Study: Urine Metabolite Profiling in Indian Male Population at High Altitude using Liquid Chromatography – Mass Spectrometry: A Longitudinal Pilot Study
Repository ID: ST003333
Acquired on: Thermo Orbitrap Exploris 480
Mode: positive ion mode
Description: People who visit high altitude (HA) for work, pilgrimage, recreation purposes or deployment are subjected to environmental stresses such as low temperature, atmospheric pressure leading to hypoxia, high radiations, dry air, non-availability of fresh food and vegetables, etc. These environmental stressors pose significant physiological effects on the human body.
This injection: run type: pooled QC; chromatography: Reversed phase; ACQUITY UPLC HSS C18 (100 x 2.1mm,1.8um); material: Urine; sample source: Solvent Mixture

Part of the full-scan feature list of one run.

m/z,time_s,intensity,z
123.0807,307,2.3e6,-
294.1376,307,2.1e6,-
187.0969,307,1.9e6,-
261.0795,307,1.8e6,-
263.1395,308,1.4e7,1
174.1128,308,1.1e7,-
418.1354,308,7.3e6,1
262.1113,308,6.5e6,-
202.0714,308,4.7e6,-
190.1077,308,4.2e6,-
269.1137,308,4.2e6,1
416.2587,308,4.2e6,1
332.1346,308,3.4e6,-
241.1188,308,3.3e6,-
357.1164,308,2.3e6,-
172.0971,308,2.0e6,-
225.0763,308,2.0e6,-
207.0655,308,1.9e6,-
359.0738,308,1.8e6,-
195.0879,309,9.0e6,-
344.1346,309,3.6e6,-
441.1512,309,3.4e6,1
144.1022,309,2.6e6,-
203.0818,309,2.5e6,-
369.0824,309,2.4e6,-
339.1081,309,2.3e6,-
358.1140,309,2.2e6,-
223.1544,309,2.1e6,-
107.0493,309,2.0e6,-
167.0705,309,2.0e6,-
320.1168,309,1.9e6,-
545.1381,310,1.0e7,1
409.1648,310,7.9e6,-
279.1015,310,5.9e6,-
182.0814,310,5.1e6,1
278.1062,310,4.9e6,-
300.1811,310,4.4e6,-
290.1967,310,4.2e6,-
170.0603,310,2.7e6,-
310.1654,310,2.7e6,-
